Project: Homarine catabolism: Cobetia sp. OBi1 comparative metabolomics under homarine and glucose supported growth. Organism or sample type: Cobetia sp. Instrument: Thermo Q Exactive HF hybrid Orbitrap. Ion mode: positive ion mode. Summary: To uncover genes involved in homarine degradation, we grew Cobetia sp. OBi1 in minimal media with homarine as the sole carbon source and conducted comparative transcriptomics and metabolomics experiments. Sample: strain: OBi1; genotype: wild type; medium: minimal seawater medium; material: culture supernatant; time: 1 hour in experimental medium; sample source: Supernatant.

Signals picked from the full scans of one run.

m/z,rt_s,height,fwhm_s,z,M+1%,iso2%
309.228,99,1.3e5,9,-,-,-
172.170,99,1.1e5,12,-,-,-
213.149,99,6.7e4,26,-,-,-
199.133,99,5.8e4,9,-,-,-
177.113,99,5.3e4,19,-,-,-
221.154,99,4.9e4,18,-,-,-
140.011,99,4.5e4,11,-,-,-
211.170,99,3.7e4,8,-,-,-
116.127,99,3.0e4,7,-,-,-
264.069,100,1.5e5,7,-,-,-
272.143,100,1.4e5,15,-,-,-
290.196,100,1.3e5,8,-,-,-
235.155,100,1.2e5,10,-,-,-
238.165,100,8.4e4,10,-,-,-
266.197,100,8.0e4,7,-,-,-
171.102,100,7.7e4,12,-,-,-
249.170,100,7.2e4,8,-,-,-
209.118,100,7.2e4,17,-,-,-
478.209,100,6.5e4,13,-,-,-
280.212,100,5.6e4,9,-,-,-
157.123,100,5.2e4,7,-,-,-
207.138,100,4.8e4,18,-,-,-
177.149,100,4.4e4,6,-,-,-
139.112,100,4.2e4,7,-,-,-
113.060,100,4.2e4,13,-,-,-
284.143,100,4.0e4,7,-,-,-
299.128,100,3.8e4,10,-,-,-
135.102,100,3.7e4,7,-,-,-
253.144,100,3.4e4,4,-,-,-
274.165,100,3.2e4,8,-,-,-
221.118,100,3.2e4,7,-,-,-
267.160,100,2.9e4,12,-,-,-
248.114,100,2.7e4,5,-,-,-
342.080,101,1.4e5,7,-,-,-
192.139,101,1.1e5,15,-,-,-
165.091,101,8.6e4,20,-,-,-
225.149,101,8.5e4,14,-,-,-
221.139,101,7.9e4,10,-,-,-
254.176,101,7.8e4,12,-,-,-
252.181,101,7.4e4,14,-,-,-
64.017,101,7.3e4,33,-,-,-
193.123,101,6.9e4,14,-,-,-
286.202,101,5.5e4,23,-,-,-
151.098,101,3.8e4,26,-,-,-
147.117,101,3.6e4,7,-,-,-
340.084,101,3.5e4,5,-,-,-
269.175,101,3.3e4,15,-,-,-
257.234,102,1.5e5,10,-,-,-
211.133,102,1.4e5,14,-,-,-
173.081,102,1.3e5,9,-,-,-
284.186,102,1.1e5,16,-,-,-
252.218,102,1.0e5,6,-,-,-
274.202,102,1.0e5,12,-,-,-
235.181,102,1.0e5,16,-,-,-
183.138,102,7.3e4,11,-,-,-
326.254,102,6.5e4,11,-,-,-
273.127,102,5.9e4,11,-,-,-
249.103,102,5.8e4,49,-,-,-
197.154,102,5.4e4,10,-,-,-
241.087,102,5.2e4,10,-,-,-
186.186,102,4.0e4,18,-,-,-
213.113,102,3.8e4,8,-,-,-
262.144,102,3.7e4,11,-,-,-
511.069,102,3.6e4,10,-,-,-
292.155,102,3.3e4,8,-,-,-
205.086,102,3.2e4,11,-,-,-
181.123,103,1.2e5,21,-,-,-
296.244,103,1.1e5,8,-,-,-
195.138,103,1.1e5,14,-,-,-
238.123,103,1.0e5,13,-,-,-
253.086,103,9.4e4,9,-,-,-
115.076,103,9.4e4,11,-,-,-
235.076,103,8.9e4,7,-,-,-
145.123,103,7.6e4,7,-,-,-
229.144,103,6.7e4,12,-,-,-
245.096,103,6.4e4,12,-,-,-
164.079,103,6.2e4,10,-,-,-
208.134,103,5.8e4,25,-,-,-
264.102,103,5.5e4,7,-,-,-
240.160,103,5.5e4,8,-,-,-
264.160,103,4.4e4,13,-,-,-
266.175,103,4.3e4,8,-,-,-
233.118,103,4.0e4,14,-,-,-
330.228,103,4.0e4,15,-,-,-
177.091,103,3.8e4,11,-,-,-
206.139,103,3.4e4,5,-,-,-
276.181,103,3.4e4,10,-,-,-
210.113,103,3.3e4,5,-,-,-
84.058,103,3.2e4,76,-,-,-
231.179,103,2.9e4,5,-,-,-
148.097,103,1.5e5,7,-,-,-
169.086,103,1.5e5,11,-,-,-
268.212,103,1.1e5,9,-,-,-
345.169,103,1.0e5,10,-,-,-
227.128,103,9.7e4,13,-,-,-
111.045,103,9.4e4,10,-,-,-
228.124,103,8.0e4,7,-,-,-
227.165,103,6.9e4,13,-,-,-
271.202,103,5.5e4,13,-,-,-
236.185,103,5.0e4,8,-,-,-
191.107,103,4.6e4,10,-,-,-
282.170,103,4.2e4,13,-,-,-
200.179,103,4.0e4,7,-,-,-
224.201,103,3.8e4,7,-,-,-
219.138,103,3.7e4,9,-,-,-
191.128,104,1.4e5,6,-,-,-
169.123,104,1.4e5,13,-,-,-
244.191,104,1.3e5,14,-,-,-
256.155,104,1.0e5,16,-,-,-
208.155,104,9.7e4,8,-,-,-
170.027,104,8.3e4,9,-,-,-
223.116,104,6.7e4,13,-,-,-
232.170,104,5.7e4,12,-,-,-
195.102,104,5.6e4,16,-,-,-
223.133,104,5.5e4,15,-,-,-
288.181,104,5.0e4,15,-,-,-
173.165,104,4.7e4,7,-,-,-
174.113,104,4.2e4,5,-,-,-
256.191,104,4.2e4,13,-,-,-
248.128,104,4.1e4,10,-,-,-
204.160,104,4.0e4,5,-,-,-
232.134,104,3.8e4,15,-,-,-
226.180,105,1.3e5,8,-,-,-
119.086,105,9.3e4,20,-,-,-
250.053,105,8.9e4,5,-,-,-
262.165,105,6.9e4,25,-,-,-
240.181,105,6.9e4,11,-,-,-
189.091,105,6.9e4,10,-,-,-
133.102,105,6.7e4,15,-,-,-
210.186,105,6.6e4,8,-,-,-
249.160,105,6.4e4,5,-,-,-
242.175,105,5.7e4,18,-,-,-
155.071,105,5.2e4,8,-,-,-
304.212,105,5.1e4,18,-,-,-
475.298,105,4.9e4,14,-,-,-
187.133,105,4.8e4,10,-,-,-
203.107,105,4.6e4,13,-,-,-
222.149,105,4.6e4,23,-,-,-
244.264,105,4.6e4,22,-,-,-
187.097,105,4.3e4,10,-,-,-
82.053,105,3.9e4,5,-,-,-
332.186,105,3.9e4,21,-,-,-
392.288,105,3.8e4,18,-,-,-
253.180,105,3.3e4,15,-,-,-
130.123,106,1.1e5,7,-,-,-
105.045,106,1.1e5,65,-,-,-
186.149,106,1.1e5,15,-,-,-
260.186,106,1.1e5,15,-,-,-
72.045,106,9.6e4,7,-,-,-
188.107,106,9.0e4,10,-,-,-
178.123,106,8.1e4,13,-,-,-
131.107,106,7.0e4,9,-,-,-
150.092,106,7.0e4,20,-,-,-
227.905,106,6.6e4,12,-,-,-
243.207,106,4.8e4,27,-,-,-
200.092,106,4.6e4,4,-,-,-
266.139,106,4.2e4,16,-,-,-
91.042,106,4.1e4,17,-,-,-
181.086,106,3.7e4,16,-,-,-
366.312,107,1.3e5,6,-,-,-
169.134,107,9.9e4,5,-,-,-
166.144,107,9.7e4,4,-,-,-
197.118,107,9.5e4,11,-,-,-
179.107,107,9.0e4,13,-,-,-
209.100,107,6.7e4,9,-,-,-
229.068,107,6.3e4,9,-,-,-
164.107,107,6.0e4,29,-,-,-
432.281,108,1.2e5,11,-,-,-
149.096,108,1.2e5,10,-,-,-
123.117,108,1.0e5,15,-,-,-
218.139,108,8.9e4,15,-,-,-
151.112,108,7.7e4,15,-,-,-
127.112,108,6.6e4,8,-,-,-
288.290,108,6.2e4,49,-,-,-
238.181,108,5.1e4,12,-,-,-
354.312,109,1.3e5,7,-,-,-
210.092,109,1.3e5,14,-,-,-
111.081,109,1.1e5,25,-,-,-
230.187,109,8.7e4,9,-,-,-
141.091,109,8.5e4,22,-,-,-
190.123,109,7.5e4,15,-,-,-
221.075,109,5.9e4,9,-,-,-
67.055,109,5.6e4,19,-,-,-
139.087,109,3.3e4,6,-,-,-
276.146,109,3.2e4,4,-,-,-
112.062,109,3.0e4,7,-,-,-
117.091,110,1.5e5,11,-,-,-
173.118,110,1.3e5,7,-,-,-
190.144,110,9.3e4,8,-,-,-
210.149,110,8.8e4,14,-,-,-
179.092,110,7.8e4,6,-,-,-
201.091,110,7.4e4,8,-,-,-
204.139,110,7.0e4,16,-,-,-
215.128,110,5.2e4,15,-,-,-
280.155,110,4.8e4,17,-,-,-
286.157,110,4.7e4,6,-,-,-
218.154,110,4.7e4,7,-,-,-
175.076,110,4.0e4,5,-,-,-
220.170,110,3.6e4,10,-,-,-
99.092,110,3.0e4,15,-,-,-
187.076,111,1.3e5,9,-,-,-
196.118,111,1.2e5,6,-,-,-
145.134,111,1.2e5,13,-,-,-
218.176,111,7.9e4,14,-,-,-
184.818,111,7.2e4,11,-,-,-
381.348,111,6.8e4,6,-,-,-
252.207,111,6.4e4,10,-,-,-
254.118,111,6.2e4,15,-,-,-
136.087,111,4.8e4,24,-,-,-
229.192,111,4.4e4,14,-,-,-
208.170,111,3.5e4,20,-,-,-
288.217,111,3.2e4,6,-,-,-
134.091,112,1.4e5,12,-,-,-
152.128,112,9.1e4,5,-,-,-
267.181,112,7.8e4,10,-,-,-
436.343,112,6.0e4,30,-,-,-
271.097,112,5.3e4,14,-,-,-
347.180,112,4.7e4,16,-,-,-
158.081,112,3.9e4,7,-,-,-
95.019,112,3.8e4,7,-,-,-
275.233,113,1.4e5,6,-,-,-
223.154,113,1.1e5,14,-,-,-
214.180,113,1.0e5,14,-,-,-
154.123,113,9.4e4,30,-,-,-
218.195,113,8.6e4,10,-,-,-
284.174,113,7.7e4,12,-,-,-
243.100,113,7.1e4,4,-,-,-
183.525,113,6.7e4,10,-,-,-
316.155,113,6.5e4,4,-,-,-
203.176,113,6.3e4,5,-,-,-
166.159,113,4.9e4,6,-,-,-
301.179,113,4.8e4,8,-,-,-
244.986,113,4.3e4,5,-,-,-
300.170,113,4.2e4,11,-,-,-
138.103,113,3.8e4,16,-,-,-
228.160,113,7.4e4,26,-,-,-
302.186,113,6.6e4,11,-,-,-
103.076,113,6.2e4,10,-,-,-
327.202,113,5.3e4,4,-,-,-
291.138,113,5.2e4,4,-,-,-
206.118,113,5.1e4,17,-,-,-
199.049,113,4.5e4,14,-,-,-
317.128,114,9.1e4,5,-,-,-
536.211,114,9.0e4,4,-,-,-
222.113,114,8.2e4,13,-,-,-
143.126,114,7.2e4,20,-,-,-
253.165,114,6.5e4,6,-,-,-
216.114,114,6.3e4,36,-,-,-
166.123,114,6.1e4,27,-,-,-
276.217,114,5.3e4,7,-,-,-
273.254,114,3.2e4,9,-,-,-
246.170,115,1.4e5,27,-,-,-
190.050,115,1.2e5,209,-,-,-
174.149,115,1.2e5,7,-,-,-
125.037,115,1.1e5,5,-,-,-
520.356,115,1.0e5,9,-,-,-
298.157,115,9.4e4,10,-,-,-
195.066,115,8.2e4,6,-,-,-
157.170,115,7.1e4,109,-,-,-
201.113,115,6.9e4,8,-,-,-
147.081,115,3.9e4,11,-,-,-
167.118,115,3.6e4,9,-,-,-
125.060,116,1.3e5,7,-,-,-
347.243,116,1.1e5,11,-,-,-
220.097,116,9.9e4,8,-,-,-
121.029,116,9.7e4,8,-,-,-
240.124,116,5.6e4,11,-,-,-
289.213,116,4.6e4,9,-,-,-
282.113,116,4.5e4,8,-,-,-
276.181,116,4.1e4,7,-,-,-
274.166,116,3.7e4,11,-,-,-
161.060,116,3.4e4,14,-,-,-
268.155,117,6.8e4,153,-,-,-
139.112,117,5.7e4,20,-,-,-
193.134,117,3.8e4,28,-,-,-
288.181,117,3.4e4,5,-,-,-
71.050,117,3.2e4,13,-,-,-
187.144,118,1.2e5,7,-,-,-
171.102,118,1.1e5,8,-,-,-
209.139,118,1.1e5,6,-,-,-
196.155,118,1.1e5,4,-,-,-
95.050,118,9.4e4,28,-,-,-
229.155,118,7.0e4,10,-,-,-
240.104,118,5.9e4,20,-,-,-
284.150,118,4.3e4,7,-,-,-
464.079,119,1.2e5,9,1,33,-
192.102,119,5.9e4,18,-,-,-
340.268,119,5.8e4,22,-,-,-
199.145,119,5.4e4,14,-,-,-
121.086,119,5.2e4,4,-,-,-
192.160,119,5.2e4,6,-,-,-
224.186,119,4.1e4,7,-,-,-
220.155,120,8.5e4,12,-,-,-
85.066,120,7.5e4,12,-,-,-
231.048,120,6.0e4,8,-,-,-
153.103,120,5.8e4,20,-,-,-
150.086,120,5.6e4,5,-,-,-
226.087,120,5.4e4,7,-,-,-
299.162,120,4.7e4,10,-,-,-
215.176,120,4.1e4,9,-,-,-
256.264,120,3.7e4,8,-,-,-
262.202,120,3.1e4,7,-,-,-
208.097,121,5.6e4,29,-,-,-
210.107,121,3.8e4,4,-,-,-
198.055,121,3.3e4,5,-,-,-
171.121,121,2.5e4,5,-,-,-
170.154,122,9.1e4,9,-,-,-
152.144,122,5.9e4,7,-,-,-
284.207,122,5.9e4,24,-,-,-
128.071,122,2.7e4,6,-,-,-
111.045,122,9.8e4,7,-,-,-
133.064,122,3.8e4,11,-,-,-
135.117,122,3.7e4,10,-,-,-
170.081,122,2.8e4,6,-,-,-
141.102,123,9.7e4,6,-,-,-
96.056,123,7.0e4,6,-,-,-
107.061,123,5.8e4,24,-,-,-
101.073,123,4.8e4,5,-,-,-
113.060,123,4.7e4,19,-,-,-
126.103,123,3.2e4,7,-,-,-
158.097,124,1.4e5,5,-,-,-
397.167,124,1.0e5,10,-,-,-
140.144,124,1.0e5,5,-,-,-
148.112,124,9.2e4,11,-,-,-
101.108,124,9.0e4,5,-,-,-
88.113,124,8.7e4,8,-,-,-
274.213,124,8.3e4,9,-,-,-
449.338,124,6.2e4,9,-,-,-
134.072,124,5.7e4,8,-,-,-
84.056,124,4.9e4,17,-,-,-
118.123,124,4.5e4,12,-,-,-
91.042,124,3.8e4,18,-,-,-
137.108,124,3.7e4,13,-,-,-
126.078,124,3.6e4,9,-,-,-
65.027,124,3.6e4,11,-,-,-
230.093,124,3.3e4,5,-,-,-
296.141,124,2.9e4,5,-,-,-
140.107,125,1.5e5,20,-,-,-
343.296,125,1.1e5,23,-,-,-
200.071,125,7.7e4,15,-,-,-
708.512,125,5.6e4,141,-,-,-
402.234,125,5.4e4,5,-,-,-
313.997,125,3.1e4,9,-,-,-
258.170,126,1.1e5,6,-,-,-
339.182,126,6.9e4,150,-,-,-
396.395,126,5.8e4,17,-,-,-
452.430,126,5.4e4,4,-,-,-
271.097,126,5.2e4,6,-,-,-
150.103,126,5.2e4,18,-,-,-
185.129,126,5.1e4,14,-,-,-
127.039,126,4.2e4,4,-,-,-
484.067,126,4.0e4,4,-,-,-
220.170,126,2.8e4,7,-,-,-
471.072,127,1.4e5,10,1,32,-
133.086,127,1.3e5,6,-,-,-
297.254,127,1.0e5,5,-,-,-
451.427,127,1.0e5,7,-,-,-
86.097,127,9.1e4,14,-,-,-
369.136,127,8.7e4,20,-,-,-
160.076,127,8.1e4,12,-,-,-
182.139,127,7.6e4,5,-,-,-
114.408,127,6.5e4,4,-,-,-
113.777,127,6.4e4,5,-,-,-
310.044,127,5.2e4,6,-,-,-
214.050,127,5.2e4,7,-,-,-
201.160,127,5.0e4,4,-,-,-
101.060,127,4.7e4,18,-,-,-
233.186,127,3.8e4,6,-,-,-
326.175,127,3.7e4,7,-,-,-
409.130,127,3.7e4,4,-,-,-
103.087,128,1.1e5,14,-,-,-
177.113,128,8.5e4,6,-,-,-
143.118,128,8.3e4,7,-,-,-
303.228,128,7.2e4,8,-,-,-
156.991,128,4.6e4,7,-,-,-
205.192,128,4.1e4,4,-,-,-
179.118,128,3.7e4,12,-,-,-
352.190,128,3.7e4,4,-,-,-
167.093,128,3.4e4,4,-,-,-
133.106,128,3.1e4,14,-,-,-
139.018,128,2.6e4,8,-,-,-
340.260,129,8.9e4,7,-,-,-
122.061,129,6.1e4,24,-,-,-
183.150,129,5.8e4,12,-,-,-
371.327,129,5.7e4,17,-,-,-
388.212,129,4.2e4,15,-,-,-
233.112,129,3.7e4,7,-,-,-
327.206,129,3.6e4,5,-,-,-
204.124,130,1.1e5,9,-,-,-
134.060,130,9.6e4,9,-,-,-
148.087,130,6.6e4,29,-,-,-
99.092,130,5.2e4,33,-,-,-
252.181,130,4.5e4,4,-,-,-
180.982,130,3.0e4,10,-,-,-
138.092,131,1.5e5,5,-,-,-
151.076,131,8.4e4,9,-,-,-
136.100,131,6.8e4,7,-,-,-
129.103,131,4.0e4,10,-,-,-
207.124,131,3.8e4,15,-,-,-
113.079,131,2.9e4,4,-,-,-
